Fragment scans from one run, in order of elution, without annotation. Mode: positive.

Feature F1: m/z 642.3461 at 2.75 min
Product m/z	I
472.2350	1.00
226.0927	0.89
355.1481	0.39
473.2385	0.23
198.0942	0.21
455.2082	0.19
357.1642	0.15
115.0403	0.14
227.0956	0.10
70.0066	0.09
375.1755	0.09
258.0868	0.09
356.1519	0.08
229.0919	0.07

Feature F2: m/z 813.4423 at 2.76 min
Product m/z	I
528.2992	1.00
312.1748	0.96
597.3237	0.60
318.1494	0.49
217.0910	0.45
529.3026	0.30
211.1160	0.28
813.4436	0.23
183.1161	0.20
294.1628	0.20
598.3275	0.17
313.1767	0.17
383.1813	0.13
498.2487	0.12

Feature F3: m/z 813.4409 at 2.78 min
Product m/z	I
312.1745	1.00
528.3000	0.99
597.3234	0.61
318.1495	0.57
217.0912	0.46
211.1157	0.40
529.3033	0.31
294.1620	0.24
183.1181	0.24
813.4372	0.24
383.1812	0.19
598.3263	0.19
313.1777	0.19
244.1048	0.16

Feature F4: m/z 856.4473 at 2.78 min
Product m/z	I
643.3308	1.00
397.1987	0.43
284.1039	0.42
644.3342	0.33
496.2736	0.29
856.4477	0.19
369.2020	0.16
610.3214	0.11
398.1994	0.10
214.0911	0.09
497.2711	0.09
645.3353	0.08
186.0914	0.07
611.3218	0.07

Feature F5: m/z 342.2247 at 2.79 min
Product m/z	I
229.1295	1.00
110.0232	0.37
70.0065	0.30
183.1160	0.21
230.1340	0.13
163.0375	0.12
86.0426	0.12
129.0594	0.12
120.0364	0.11
147.0735	0.10
240.1048	0.10
104.9843	0.09
155.0550	0.08
84.0266	0.08

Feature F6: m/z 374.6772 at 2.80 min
Product m/z	I
244.1417	1.00
167.0464	0.66
185.0602	0.35
147.0736	0.24
217.1056	0.22
233.0694	0.20
70.0065	0.13
226.1294	0.13
245.1443	0.12
130.0440	0.11
129.0590	0.11
245.1058	0.09
104.0045	0.07
120.0355	0.06

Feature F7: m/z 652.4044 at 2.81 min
Product m/z	I
244.1054	1.00
310.1958	0.17
169.0985	0.16
440.2426	0.13
245.1079	0.12
213.1316	0.12
197.0980	0.11
147.0374	0.11
185.1328	0.07
409.2719	0.05
70.0060	0.03
227.0774	0.03
441.2449	0.03
311.1995	0.03

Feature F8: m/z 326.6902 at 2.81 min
Product m/z	I
244.1057	1.00
147.0372	0.52
169.0987	0.47
185.1323	0.46
213.1322	0.28
227.0768	0.27
86.0432	0.25
70.0063	0.24
197.0979	0.20
130.0073	0.20
72.0227	0.13
310.1960	0.12
245.1082	0.11
211.1158	0.09

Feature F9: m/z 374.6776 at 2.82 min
Product m/z	I
244.1425	1.00
167.0460	0.73
185.0603	0.39
147.0743	0.31
233.0707	0.29
217.1052	0.27
129.0592	0.20
245.1448	0.13
226.1279	0.12
70.0061	0.12
120.0358	0.10
245.1060	0.10
215.1112	0.09
102.0058	0.09

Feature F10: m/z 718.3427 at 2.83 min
Product m/z	I
718.3396	1.00
110.0239	0.38
245.0517	0.35
253.1075	0.31
229.1281	0.23
457.1487	0.22
116.0262	0.21
586.1938	0.18
235.0922	0.18
644.0193	0.18
341.1684	0.17
660.8114	0.17
661.3062	0.16
324.1058	0.16

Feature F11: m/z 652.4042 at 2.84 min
Product m/z	I
244.1049	1.00
310.1955	0.16
169.0987	0.15
440.2422	0.13
245.1084	0.11
213.1323	0.10
197.0980	0.10
147.0377	0.09
185.1324	0.07
337.0901	0.04
409.2738	0.04
311.1982	0.04
70.0063	0.03
441.2441	0.03

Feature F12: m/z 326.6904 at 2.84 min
Product m/z	I
244.1058	1.00
185.1331	0.54
147.0372	0.52
169.0989	0.50
70.0068	0.42
227.0761	0.35
130.0074	0.30
86.0429	0.29
197.0982	0.25
213.1326	0.24
72.0236	0.17
310.1955	0.12
245.1108	0.12
211.1169	0.08

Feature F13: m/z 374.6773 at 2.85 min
Product m/z	I
244.1422	1.00
120.0357	0.79
167.0464	0.74
217.1072	0.38
185.0602	0.34
116.0252	0.32
233.1391	0.31
147.0733	0.26
70.0066	0.25
86.0428	0.23
233.0701	0.21
129.0597	0.18
226.1295	0.16
245.1454	0.15

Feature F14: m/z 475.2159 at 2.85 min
Product m/z	I
229.1290	1.00
171.0415	0.51
219.0547	0.20
70.0068	0.18
230.1304	0.18
129.0586	0.14
302.1565	0.11
143.0430	0.08
84.0270	0.07
153.0286	0.06
110.0226	0.06
183.1175	0.06
86.0445	0.06
159.0216	0.05

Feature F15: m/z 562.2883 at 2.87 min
Product m/z	I
229.1291	1.00
185.0601	0.23
230.1325	0.15
104.0038	0.12
175.0742	0.11
203.0733	0.11
360.1827	0.06
130.0440	0.06
70.0061	0.06
316.1143	0.04
183.1171	0.03
141.0254	0.03
157.0600	0.03

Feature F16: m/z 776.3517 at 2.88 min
Product m/z	I
203.0736	1.00
411.1777	0.73
340.1353	0.59
136.0344	0.22
383.1838	0.20
412.1811	0.15
546.2549	0.14
574.2451	0.14
225.0948	0.12
204.0757	0.10
341.1397	0.08
366.1534	0.06
365.1725	0.05
575.2536	0.05

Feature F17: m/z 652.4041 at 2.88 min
Product m/z	I
427.2480	1.00
244.1050	0.88
337.0894	0.73
169.0993	0.37
330.1850	0.18
440.2380	0.18
213.1320	0.16
338.0926	0.16
428.2523	0.15
310.1951	0.15
455.2430	0.14
211.1141	0.13
197.0979	0.11
228.1080	0.11

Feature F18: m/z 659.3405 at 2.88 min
Product m/z	I
245.0895	1.00
217.1056	0.22
489.2291	0.17
246.0935	0.12
268.1458	0.09
392.1716	0.06
70.0058	0.06
171.0788	0.05
490.2321	0.04
415.2243	0.04
169.0629	0.04
659.3420	0.04
560.2713	0.03
316.1517	0.03

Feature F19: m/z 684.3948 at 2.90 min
Product m/z	I
230.0878	1.00
243.1100	0.92
356.2041	0.47
215.1108	0.18
244.1133	0.13
231.0918	0.12
86.0425	0.12
455.2797	0.09
213.0595	0.09
357.2079	0.09
329.1686	0.08
185.1322	0.05
427.2853	0.04
70.0066	0.04

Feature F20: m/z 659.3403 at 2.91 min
Product m/z	I
245.0896	1.00
217.1055	0.24
489.2288	0.16
246.0928	0.12
268.1437	0.10
392.1727	0.07
171.0785	0.06
169.0611	0.04
490.2334	0.04
70.0066	0.04
415.2270	0.03
387.2289	0.03
143.0782	0.03
560.2725	0.03

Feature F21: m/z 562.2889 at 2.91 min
Product m/z	I
229.1291	1.00
185.0601	0.16
203.0725	0.12
175.0731	0.11
104.0036	0.10
230.1323	0.08
70.0066	0.07
360.1795	0.06
316.1129	0.04
130.0420	0.03
129.0589	0.03
186.0632	0.03
157.0586	0.03
183.1164	0.03

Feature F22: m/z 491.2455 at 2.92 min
Product m/z	I
229.1289	1.00
227.0775	0.62
344.1671	0.52
136.0348	0.52
229.0922	0.44
70.0066	0.37
199.0772	0.37
120.0356	0.36
217.1051	0.36
213.0944	0.28
245.1029	0.17
230.1297	0.14
235.1204	0.12
247.1047	0.12

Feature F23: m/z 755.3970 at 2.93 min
Product m/z	I
229.1288	1.00
440.2426	0.80
212.0749	0.71
441.2473	0.15
184.0761	0.11
230.1309	0.10
316.1334	0.10
755.3945	0.09
86.0422	0.09
343.1852	0.09
309.1332	0.08
413.1933	0.08
527.2413	0.08
244.1044	0.07

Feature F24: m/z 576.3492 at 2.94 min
Product m/z	I
223.1287	1.00
251.1274	0.87
211.1163	0.85
183.1166	0.60
326.1915	0.42
110.0240	0.39
576.3491	0.21
116.0249	0.18
461.2809	0.17
224.1317	0.16
178.1009	0.16
252.1305	0.15
229.1292	0.13
138.0250	0.10

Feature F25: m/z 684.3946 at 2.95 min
Product m/z	I
230.0884	1.00
243.1100	0.94
356.2052	0.49
86.0436	0.20
244.1124	0.16
215.1110	0.16
622.0350	0.11
231.0901	0.10
357.2103	0.09
455.2840	0.09
213.0594	0.08
185.1340	0.08
329.1674	0.08
155.0419	0.07

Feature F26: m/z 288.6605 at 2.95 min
Product m/z	I
110.0240	1.00
223.1282	0.69
178.1006	0.41
251.1268	0.32
116.0245	0.27
70.0066	0.18
224.1308	0.10
86.0439	0.08
111.0282	0.08
179.1034	0.07
138.0252	0.06
252.1302	0.06
206.0986	0.05
234.0977	0.04

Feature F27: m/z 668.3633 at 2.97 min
Product m/z	I
229.1287	1.00
212.0750	0.56
440.2431	0.43
230.1320	0.14
184.0750	0.13
441.2462	0.12
343.1829	0.10
309.1303	0.08
201.0932	0.08
70.0063	0.08
326.1549	0.07
195.0451	0.07
167.0457	0.06
213.0755	0.06

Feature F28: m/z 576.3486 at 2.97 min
Product m/z	I
223.1283	1.00
211.1156	0.70
251.1271	0.67
183.1165	0.58
326.1924	0.39
110.0243	0.37
178.1014	0.17
576.3469	0.16
116.0248	0.14
461.2831	0.13
224.1309	0.12
229.1269	0.10
252.1300	0.10
212.1192	0.10

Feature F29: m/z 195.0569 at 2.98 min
Product m/z	I
138.0254	1.00
150.9309	0.33
195.0565	0.32
110.0239	0.20
132.9153	0.17
122.9984	0.14
142.9133	0.09
83.0045	0.07
72.8782	0.07
173.9485	0.04
90.8947	0.04
168.9444	0.04
70.8977	0.04
139.0282	0.03

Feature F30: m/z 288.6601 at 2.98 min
Product m/z	I
110.0240	1.00
223.1282	0.81
251.1272	0.44
116.0247	0.39
178.0994	0.36
70.0060	0.11
206.1017	0.10
86.0436	0.10
138.0242	0.08
224.1323	0.08
179.1047	0.07
155.0551	0.05
252.1368	0.05
183.1161	0.05

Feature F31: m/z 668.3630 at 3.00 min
Product m/z	I
229.1289	1.00
212.0750	0.58
440.2429	0.47
230.1305	0.14
343.1839	0.13
184.0758	0.12
441.2448	0.12
201.0934	0.12
326.1552	0.12
70.0066	0.10
167.0451	0.09
213.0775	0.07
195.0452	0.07
423.2170	0.06

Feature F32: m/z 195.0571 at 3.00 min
Product m/z	I
138.0251	1.00
195.0582	0.36
132.9154	0.20
110.0249	0.18
150.9311	0.16
122.9989	0.11
139.0290	0.07
168.9418	0.06
148.9342	0.05
90.8948	0.05
142.9127	0.05
72.8790	0.04
108.9919	0.04
68.9849	0.03

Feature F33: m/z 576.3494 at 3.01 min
Product m/z	I
223.1289	1.00
251.1280	0.93
211.1149	0.84
183.1166	0.77
326.1923	0.66
110.0240	0.53
576.3515	0.30
229.1270	0.29
116.0269	0.28
178.0988	0.23
461.2796	0.17
224.1349	0.17
70.0062	0.16
252.1312	0.14

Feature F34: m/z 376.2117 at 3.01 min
Product m/z	I
229.1290	1.00
120.0362	0.56
70.0062	0.17
230.1307	0.09
183.1162	0.09
217.1066	0.08
149.0200	0.07
292.9651	0.05
121.0389	0.05
86.0435	0.04
252.9485	0.03
256.9398	0.03
245.1067	0.03
110.0243	0.03

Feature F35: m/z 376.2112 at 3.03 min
Product m/z	I
229.1285	1.00
120.0360	0.69
70.0065	0.27
230.1336	0.14
149.0204	0.10
183.1169	0.10
217.1066	0.08
121.0390	0.05
245.1050	0.04
110.0249	0.04
132.0594	0.04
103.0053	0.03
292.9670	0.03
274.9536	0.03

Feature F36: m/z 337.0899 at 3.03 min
Product m/z	I
110.0240	1.00
244.1401	0.30
337.0925	0.25
129.0591	0.25
120.0347	0.23
292.9670	0.23
70.0066	0.22
147.0753	0.18
266.1394	0.11
98.9237	0.11
84.0262	0.11
102.0060	0.10
155.0543	0.10
116.9400	0.10

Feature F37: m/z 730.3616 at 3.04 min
Product m/z	I
730.3638	1.00
244.1414	0.74
217.1049	0.23
488.2809	0.15
340.1193	0.14
245.1445	0.13
70.0066	0.10
226.1288	0.09
227.0781	0.07
391.2228	0.07
358.1235	0.05
344.1669	0.05
129.0587	0.05
489.2779	0.05

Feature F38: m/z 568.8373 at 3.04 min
Product m/z	I
230.0878	1.00
468.2387	0.21
226.0919	0.13
231.0914	0.12
213.0586	0.11
339.1869	0.10
129.0602	0.07
133.0186	0.07
70.0064	0.06
186.0928	0.05
243.1141	0.05
469.2438	0.05
566.3588	0.03
86.0442	0.03

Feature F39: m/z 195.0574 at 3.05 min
Product m/z	I
138.0252	1.00
195.0579	0.24
150.9302	0.22
110.0254	0.21
132.9162	0.12
139.0280	0.11
122.9980	0.10
90.8946	0.08
148.9353	0.04
168.9446	0.03
108.9128	0.03
83.0076	0.03
70.8997	0.03
134.9566	0.02

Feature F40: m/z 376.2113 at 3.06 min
Product m/z	I
229.1290	1.00
120.0357	0.61
70.0064	0.32
230.1338	0.19
217.1066	0.08
183.1164	0.06
110.0234	0.06
121.0396	0.06
376.2112	0.05
292.9673	0.05
245.1006	0.05
84.0256	0.04
149.0211	0.04
252.9479	0.03

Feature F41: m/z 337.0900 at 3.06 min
Product m/z	I
110.0239	1.00
70.0066	0.30
337.0920	0.27
244.1393	0.17
84.0263	0.15
292.9671	0.15
147.0731	0.13
217.1031	0.13
129.0581	0.12
120.0353	0.12
130.0448	0.10
197.9464	0.09
249.1104	0.09
155.0550	0.08

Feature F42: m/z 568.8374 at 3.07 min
Product m/z	I
230.0880	1.00
468.2363	0.17
213.0602	0.14
186.0917	0.13
231.0902	0.12
226.0917	0.09
214.0906	0.08
129.0585	0.08
284.1069	0.08
339.1882	0.07
243.1155	0.07
469.2356	0.07
70.0053	0.06
201.0954	0.06

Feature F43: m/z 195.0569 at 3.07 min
Product m/z	I
138.0250	1.00
195.0567	0.29
150.9311	0.26
110.0238	0.23
132.9160	0.22
139.0289	0.09
72.8786	0.06
122.9993	0.05
90.8956	0.04
108.9935	0.04
142.9149	0.04
173.9535	0.04
168.9447	0.03
100.8941	0.03

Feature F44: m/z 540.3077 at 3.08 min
Product m/z	I
215.1113	1.00
200.1091	0.73
537.3021	0.20
228.1088	0.20
308.1797	0.17
409.2350	0.16
86.0418	0.14
70.0070	0.13
216.1133	0.11
183.0805	0.11
155.0790	0.11
316.1703	0.09
183.1163	0.08
312.1761	0.08

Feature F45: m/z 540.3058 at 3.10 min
Product m/z	I
215.1111	1.00
200.1094	0.90
308.1794	0.23
537.2983	0.17
183.0798	0.16
216.1148	0.15
409.2332	0.15
228.1073	0.13
201.1116	0.11
391.2240	0.11
427.2427	0.10
86.0424	0.09
201.0953	0.09
155.0788	0.08

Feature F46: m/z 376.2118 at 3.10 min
Product m/z	I
229.1288	1.00
120.0358	0.56
70.0062	0.18
149.0220	0.14
230.1337	0.12
110.0236	0.10
183.1166	0.10
86.0443	0.10
292.9693	0.09
217.1055	0.06
252.9432	0.05
274.9547	0.05
170.0255	0.05
103.0063	0.04

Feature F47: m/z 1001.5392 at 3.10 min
Product m/z	I
581.3625	1.00
1001.5392	0.95
730.3815	0.91
421.1649	0.66
787.4017	0.53
617.2957	0.50
292.1110	0.39
731.3851	0.34
582.3721	0.31
788.4056	0.29
385.2351	0.27
215.1117	0.24
710.4082	0.22
272.1402	0.19

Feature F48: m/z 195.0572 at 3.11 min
Product m/z	I
138.0254	1.00
195.0582	0.31
110.0239	0.25
150.9310	0.22
132.9172	0.16
122.9997	0.16
139.0278	0.09
70.8996	0.06
142.9161	0.05
108.9933	0.04
72.8804	0.04
168.9467	0.04
90.8944	0.04
111.9376	0.03

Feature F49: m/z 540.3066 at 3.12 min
Product m/z	I
215.1108	1.00
200.1099	0.46
427.2477	0.19
228.1072	0.18
308.1787	0.18
216.1154	0.17
86.0429	0.14
116.0250	0.13
537.3021	0.13
173.0942	0.13
409.2312	0.12
70.0068	0.12
391.2256	0.11
337.0895	0.11

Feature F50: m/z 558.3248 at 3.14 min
Product m/z	I
360.1782	1.00
263.1172	0.99
136.0349	0.44
217.1051	0.25
244.1402	0.24
337.2092	0.22
361.1814	0.20
70.0065	0.20
264.1207	0.15
155.0455	0.15
86.0429	0.15
235.1176	0.14
365.2049	0.12
120.0357	0.11

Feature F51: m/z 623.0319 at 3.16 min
Product m/z	I
623.0312	1.00
540.0032	0.75
477.9824	0.29
558.0128	0.28
475.9874	0.17
455.9810	0.14
393.9593	0.13
413.9664	0.11
415.9633	0.10
541.0059	0.09
331.9383	0.08
351.9452	0.06
217.1068	0.05
457.9752	0.05

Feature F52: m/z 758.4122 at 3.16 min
Product m/z	I
344.1678	1.00
588.3017	0.34
227.0763	0.23
345.1708	0.17
217.1057	0.14
245.1044	0.14
589.3032	0.13
268.1448	0.11
199.0780	0.08
758.4119	0.07
491.2460	0.07
387.2288	0.05
247.1066	0.05
346.1716	0.04

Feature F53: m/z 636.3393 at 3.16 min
Product m/z	I
233.1031	1.00
261.1015	0.71
376.1756	0.44
279.1138	0.21
261.1381	0.18
116.0252	0.16
120.0356	0.15
233.1394	0.14
234.1074	0.14
136.0336	0.13
262.1029	0.11
70.0064	0.08
377.1770	0.08
358.1978	0.07

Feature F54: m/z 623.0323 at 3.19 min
Product m/z	I
623.0320	1.00
540.0032	0.81
477.9833	0.31
558.0148	0.29
475.9872	0.19
455.9810	0.16
393.9595	0.15
415.9632	0.11
413.9672	0.10
541.0059	0.10
331.9379	0.08
351.9453	0.07
457.9761	0.05
289.9234	0.05

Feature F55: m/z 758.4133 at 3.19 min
Product m/z	I
344.1675	1.00
588.3005	0.33
227.0753	0.20
217.1052	0.17
345.1708	0.17
589.3051	0.12
245.1041	0.12
268.1452	0.10
758.4138	0.08
199.0801	0.07
491.2444	0.06
229.0903	0.05
415.2277	0.05
346.1709	0.04

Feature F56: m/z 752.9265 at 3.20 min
Product m/z	I
215.1115	1.00
653.3633	0.43
453.2388	0.30
638.3497	0.30
340.1465	0.22
344.1669	0.18
316.1710	0.18
654.3680	0.17
216.1147	0.15
226.0923	0.13
635.3532	0.13
636.3501	0.12
537.2977	0.10
540.2713	0.10

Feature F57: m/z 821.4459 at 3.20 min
Product m/z	I
215.1114	1.00
437.1952	0.87
169.0989	0.56
409.2001	0.55
338.1209	0.52
550.2850	0.45
272.1391	0.39
385.2336	0.38
607.3104	0.36
438.1948	0.27
581.3639	0.21
551.2879	0.19
339.1268	0.14
197.0989	0.12

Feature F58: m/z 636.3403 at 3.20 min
Product m/z	I
233.1034	1.00
261.1017	0.63
376.1742	0.34
279.1139	0.30
233.1391	0.23
261.1368	0.22
234.1082	0.20
120.0347	0.16
377.1779	0.15
70.0062	0.14
86.0430	0.12
136.0344	0.12
262.1051	0.11
183.1141	0.08

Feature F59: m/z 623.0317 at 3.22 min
Product m/z	I
623.0320	1.00
540.0031	0.76
477.9843	0.30
558.0140	0.29
475.9879	0.15
393.9604	0.14
455.9797	0.14
413.9682	0.11
415.9619	0.10
541.0054	0.09
351.9470	0.07
331.9383	0.06
457.9761	0.05
289.9244	0.04

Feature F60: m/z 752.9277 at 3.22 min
Product m/z	I
215.1115	1.00
653.3624	0.44
453.2391	0.34
340.1474	0.28
638.3494	0.25
635.3505	0.16
654.3668	0.16
316.1698	0.16
226.0925	0.14
540.2793	0.12
216.1152	0.11
454.2400	0.10
639.3553	0.08
636.3419	0.08

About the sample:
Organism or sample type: Bacteroides vulgatus
Instrument: impact HD
Treatment: coffee extract
Medium: diluted BHI
Setting: anaerobic
Time: 48 h
Strain: ATCC 8482
Extract: 50% methanol-water
Study: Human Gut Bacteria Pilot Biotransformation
